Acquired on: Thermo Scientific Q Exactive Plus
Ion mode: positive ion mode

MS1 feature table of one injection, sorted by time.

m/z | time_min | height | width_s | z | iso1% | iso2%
657.3848 | 9.46 | 6.0e5 | 7 | 2 | 68 | -
451.6047 | 9.47 | 8.5e5 | 3 | - | - | -
445.9292 | 9.47 | 5.0e5 | 4 | 3 | 60 | -
531.2810 | 9.49 | 6.2e5 | 6 | 1 | 28 | -
513.6572 | 9.49 | 4.4e5 | 9 | 3 | 83 | -
591.3175 | 9.50 | 1.5e6 | 4 | 1 | 32 | -
458.9436 | 9.50 | 6.8e5 | 7 | 3 | 66 | -
480.6266 | 9.50 | 4.5e5 | 4 | 3 | 74 | -
488.6538 | 9.50 | 4.3e5 | 3 | 3 | 62 | -
700.9315 | 9.51 | 2.1e6 | 4 | 2 | 79 | -
694.4215 | 9.51 | 1.8e6 | 6 | 2 | 71 | -
692.4181 | 9.51 | 1.2e6 | 4 | 2 | 72 | -
617.3304 | 9.51 | 8.5e5 | 4 | 1 | 36 | -
679.3976 | 9.51 | 6.0e5 | 6 | 2 | 81 | -
638.3017 | 9.51 | 5.5e5 | 10 | 1 | 36 | -
463.2837 | 9.53 | 2.0e6 | 6 | 3 | 82 | -
457.6082 | 9.53 | 1.9e6 | 5 | 3 | 72 | -
451.9327 | 9.53 | 1.1e6 | 5 | 3 | 84 | -
685.9084 | 9.53 | 7.0e5 | 6 | 2 | 74 | -
528.3325 | 9.53 | 4.4e5 | 8 | 3 | 83 | -
677.3946 | 9.53 | 4.0e5 | 4 | 2 | 74 | -
547.3376 | 9.54 | 3.3e6 | 4 | 2 | 51 | -
538.8244 | 9.54 | 1.5e6 | 4 | 2 | 51 | -
651.3218 | 9.54 | 7.6e5 | 5 | 1 | 36 | -
530.3115 | 9.55 | 8.0e5 | 4 | 2 | 53 | -
532.3142 | 9.55 | 6.4e5 | 8 | 2 | 51 | -
466.2794 | 9.55 | 4.8e5 | 4 | - | - | -
460.6051 | 9.55 | 4.5e5 | 3 | 3 | 74 | -
466.2917 | 9.57 | 5.6e5 | 4 | 1 | 24 | -
731.4582 | 9.58 | 2.3e6 | 4 | 2 | 75 | -
722.9450 | 9.58 | 9.4e5 | 4 | 2 | 65 | -
222.1855 | 9.58 | 9.3e5 | 4 | 1 | 16 | -
373.2739 | 9.58 | 5.8e5 | 4 | 1 | 31 | -
714.4317 | 9.58 | 5.7e5 | 4 | 2 | 52 | -
503.3286 | 9.58 | 4.2e5 | 3 | 3 | 55 | -
477.9594 | 9.61 | 1.5e6 | 6 | 3 | 67 | -
472.2836 | 9.61 | 1.5e6 | 5 | 3 | 71 | -
466.6083 | 9.61 | 1.1e6 | 5 | 3 | 61 | -
351.2279 | 9.61 | 9.2e5 | 3 | 1 | 23 | -
716.4347 | 9.61 | 9.2e5 | 7 | 2 | 63 | -
